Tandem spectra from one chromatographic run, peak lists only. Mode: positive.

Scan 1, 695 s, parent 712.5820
644.6004 100
645.5938 46
646.6096 11
644.4739 8
645.5101 5
226.9537 4
304.9796 4
646.5309 3
264.2800 2
644.1570 2

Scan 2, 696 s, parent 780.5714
644.5947 100
645.5915 43
646.6019 12
158.9580 7
644.4570 7
226.9546 5
645.4807 4
626.5851 4
646.4966 3
670.5743 3
735.5355 3
226.9261 3
135.0004 3
287.9572 3
373.1910 3

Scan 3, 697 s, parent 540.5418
540.5451 100
135.0022 23
538.5259 16
200.9384 6
270.9615 3
311.2764 3
538.4270 2
135.9915 2
132.9827 2
158.9562 2

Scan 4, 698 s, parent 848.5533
226.9485 100
158.9626 78
644.6065 28
645.6017 14
270.9913 10
437.1978 7
176.0710 7
312.0395 6
437.1711 6
270.9683 6
670.5991 6
284.9709 6
162.0135 5
234.9311 5
804.9947 5

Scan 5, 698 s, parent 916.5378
226.9515 100
158.9632 33
644.5919 22
294.9280 11
645.6079 8
226.8940 6
850.6385 5
135.0097 4
270.9713 4
379.7922 4
315.0059 4
174.0341 3
176.0605 3
430.9235 3
243.9484 3

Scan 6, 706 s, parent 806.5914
670.6102 100
671.6154 62
226.9504 57
672.6266 18
270.9751 11
158.9678 11
670.4698 11
134.9932 11
430.9114 9
243.9403 9
227.9444 8
216.9140 7
176.0564 7
396.9333 7
671.5237 6
672.5791 6
194.0257 6
146.9750 5
226.9140 5
227.1195 5
395.0870 5
468.9798 5
479.2957 5
653.3195 5

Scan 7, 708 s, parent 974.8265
226.9520 100
430.9111 53
362.9241 41
566.8806 18
294.9387 16
134.9992 10
498.8873 8
227.9522 8
432.9530 6
270.9879 5
294.8867 4
296.9934 4
298.0190 4
430.8058 4
364.9036 4
498.8445 4
181.0440 4
907.7977 4
153.1388 3
396.1552 3
824.8850 3
432.9178 3
634.8472 3
363.9109 3

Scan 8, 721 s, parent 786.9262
226.9532 100
243.9394 24
158.9630 19
312.0349 17
270.9693 16
176.0658 12
430.9050 10
242.9317 10
294.9369 9
716.6559 9
308.9608 8
243.9073 8
720.6487 8
227.9571 8
310.9976 8
380.9462 7
175.0331 7
175.9580 7
336.9414 7
362.9294 7
717.6426 7
134.9948 6
379.9203 6
243.9914 6
380.9913 6
381.9094 6
390.9101 6
447.1081 6
209.1157 6
528.8807 5

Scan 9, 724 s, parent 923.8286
226.9526 100
362.9277 25
158.9670 20
243.9401 20
379.9130 12
447.9104 12
135.0100 10
294.9286 10
216.9229 9
270.9643 8
430.9201 8
452.9962 8
200.9489 7
533.1967 7
605.9943 7
311.0461 6
312.0294 6
472.9621 6
310.9910 6
922.0320 6
514.8862 6
431.8773 6
283.9857 6
244.9782 6
359.2304 6
921.9803 6
298.0254 5
314.9749 5
378.8882 5

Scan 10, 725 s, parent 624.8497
622.0332 100
226.9496 62
216.9210 49
623.0299 37
158.9616 33
540.0126 23
218.9170 20
539.9747 17
352.8883 15
226.9076 15
135.0028 13
477.9884 11
393.9583 11
621.9370 10
455.9828 10
558.0092 10
200.9572 9
287.9485 8
475.9852 8
415.9683 8
351.0127 7
158.9277 7
351.9447 6
148.9608 6
219.0649 6
413.9658 6
268.9600 6
133.9836 5
395.9442 5
621.4340 5
175.0297 5
270.9792 5
156.9859 5
252.9406 5
162.9998 5
191.0620 5

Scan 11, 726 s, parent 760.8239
226.9514 100
216.9217 63
158.9639 43
690.6393 28
352.8956 27
362.9058 15
218.9165 15
216.8959 13
420.8904 12
176.0655 10
689.5997 9
294.9413 9
135.0035 9
227.9637 8
200.9560 8
691.6184 7
304.9755 7
270.9767 6
214.9758 6
184.0715 6
296.9783 6
691.4715 6
284.9174 5
352.8329 5
209.1658 5
158.9266 5
336.9172 5
690.5535 5
140.0640 5
354.8714 5
422.8646 5

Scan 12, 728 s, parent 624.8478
622.0323 100
226.9541 57
216.9231 31
158.9639 30
623.0233 15
540.0004 13
218.9111 12
200.9508 10
621.4051 7
477.9842 6
226.9126 6
475.9616 5
309.9553 5
230.9286 4
311.2705 4
457.9799 4
479.0010 4
558.0247 4
621.8577 4
266.9229 4
477.9326 4
290.9362 4
541.0248 4
336.8945 3
226.8738 3
455.9916 3
254.9689 3
207.9902 3
289.9538 3
284.2910 3
191.0857 3
557.9625 3
282.9750 3
373.9718 3
415.9610 3
539.9055 3

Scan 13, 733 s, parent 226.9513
162.9925 100
164.9918 59
172.9910 12
163.9941 9
174.9879 6
172.1107 6
146.9828 5
199.1433 5
155.1483 4
133.9592 4
168.1453 4
186.0164 4
211.1314 3

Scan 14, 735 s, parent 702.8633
226.9505 100
184.0723 30
158.9638 20
362.9225 12
430.9080 5
294.9350 3
227.9540 3

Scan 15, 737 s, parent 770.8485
226.9498 100
158.9635 19
362.9206 18
430.9102 10
294.9339 8
227.9522 5
498.9002 2

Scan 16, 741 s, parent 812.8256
184.0722 100
226.9500 24
200.9530 18
158.9607 10
308.8965 6
336.9320 6
184.0184 6
404.9152 6
254.9156 5
626.6016 5
219.1453 5
626.5594 5
566.6394 5
434.8205 4
323.9868 4
185.0671 4
615.7376 4
430.9245 4
100.1170 4

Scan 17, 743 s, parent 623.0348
540.0057 100
623.0313 80
477.9879 49
558.0169 45
455.9821 27
475.9931 27
393.9734 22
331.9494 18
413.9776 16
541.0076 15
415.9612 12
289.9496 10
457.9751 10
351.9612 10
349.9621 7
353.9522 7
287.9409 7
352.9373 6
125.9914 6
204.9686 6
290.9277 6
478.9826 6
558.9981 5
329.9628 5
291.9237 5
245.9338 5
168.0034 5
476.9890 5
309.9446 4
247.9361 4
391.9646 4
333.9326 4
371.9682 4
395.9680 4
269.9431 4
274.9329 4

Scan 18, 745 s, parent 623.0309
623.0337 100
540.0056 95
477.9869 41
558.0152 32
475.9881 24
393.9680 24
455.9847 20
331.9490 17
413.9779 15
415.9731 14
541.0118 14
351.9583 10
478.9833 8
287.9503 7
289.9391 7
353.9549 6
373.9673 6
291.9386 6
125.9922 6
395.9684 6
333.9556 5
269.9222 5
311.9515 5
559.0169 5
309.9445 5
247.9265 4
329.9516 4
416.9303 4
274.9366 4
354.9474 4
391.9751 3
457.9709 3
602.0289 3
352.9521 3
493.9920 3
290.9307 3

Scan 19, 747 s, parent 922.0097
922.0208 100
301.1415 17
121.0251 6
363.2986 6
264.2444 5
496.7721 5

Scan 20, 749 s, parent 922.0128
922.0206 100
301.1415 11
789.9893 7
302.1384 6
873.4353 5
665.4760 5
204.0925 4
563.7338 4
537.2003 4
301.0677 4
418.2078 4

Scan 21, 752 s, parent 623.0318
623.0334 100
540.0063 84
477.9879 40
558.0186 28
393.9712 24
475.9942 23
541.0112 14
455.9767 14
415.9705 13
413.9778 13
331.9497 12
353.9543 7
478.9898 6
289.9435 6
351.9526 6
457.9825 6
269.9372 5
291.9359 5
287.9460 5
290.9251 5
411.9824 4
329.9551 4
395.9691 4
559.0196 4
125.9911 4
204.9746 4
371.9704 4
245.9343 3

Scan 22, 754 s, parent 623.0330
540.0073 100
623.0321 99
558.0168 34
477.9908 33
393.9689 24
455.9861 18
475.9967 18
413.9753 16
415.9724 15
541.0070 13
331.9545 8
351.9615 7
353.9557 6
395.9627 6
391.9722 5
457.9887 5
289.9426 5
478.9839 5
352.9409 5
287.9486 5
329.9579 5
245.9378 4
290.9254 4
291.9371 4
559.0162 3
311.9491 3

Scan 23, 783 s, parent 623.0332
540.0065 100
623.0322 89
477.9897 41
558.0150 30
393.9694 24
475.9931 22
455.9861 17
415.9748 16
413.9758 13
331.9533 12
541.0065 11
351.9593 11
457.9835 8
289.9385 6
373.9644 6
353.9563 6
287.9475 5
291.9403 5
269.9376 5
478.9867 5
395.9661 5
559.0205 4
290.9282 4
311.9476 4
309.9485 3
333.9483 3
352.9413 3

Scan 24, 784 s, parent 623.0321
540.0053 100
623.0325 89
477.9905 39
558.0188 34
393.9712 26
475.9919 24
455.9871 18
415.9715 14
413.9758 14
541.0093 13
331.9499 12
351.9588 9
289.9421 8
457.9822 8
478.9847 6
373.9632 6
559.0215 5
353.9535 5
333.9501 5
329.9573 5
125.9908 5
269.9363 5
287.9456 5
290.9265 4
352.9472 4
245.9372 4
395.9669 4
391.9757 4
309.9487 4
292.9240 3
311.9482 3

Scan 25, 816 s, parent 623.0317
540.0060 100
623.0309 94
477.9879 40
558.0180 33
393.9695 24
475.9940 24
455.9894 18
415.9723 15
413.9765 13
331.9531 13
541.0037 12
351.9583 10
289.9420 7
457.9825 6
478.9908 6
373.9636 6
290.9273 5
269.9347 5
353.9521 5
291.9393 5
395.9669 5
329.9527 4
349.9660 4
287.9498 4
352.9439 4
333.9528 4
311.9467 3
204.9755 3
559.0130 3
125.9922 3

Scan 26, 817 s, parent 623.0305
540.0046 100
623.0326 93
477.9880 40
558.0164 37
475.9940 25
393.9697 22
455.9836 20
415.9723 17
413.9756 16
331.9541 13
541.0057 12
351.9572 9
457.9825 8
289.9439 7
373.9635 6
353.9540 5
287.9455 5
352.9436 5
329.9586 5
290.9274 5
395.9640 5
269.9359 5
291.9355 4
559.0214 4
125.9905 4
245.9326 4
311.9445 4
416.9638 4
478.9852 3
333.9442 3

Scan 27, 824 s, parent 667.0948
622.0306 100
623.0301 15
540.0009 11
621.9357 7
557.9835 6
477.9981 6
624.0123 6
621.8989 5
621.7831 4
621.8531 4
476.0111 4
558.0322 3
176.0707 3
588.8757 3

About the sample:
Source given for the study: animalia
Mass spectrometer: maXis
Preparation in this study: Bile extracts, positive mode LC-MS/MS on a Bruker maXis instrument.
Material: bile
Method: positive mode LC-MS/MS, maXis
Dataset: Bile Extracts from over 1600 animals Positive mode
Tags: Bile Acids, Animals, Bile Salts
Repository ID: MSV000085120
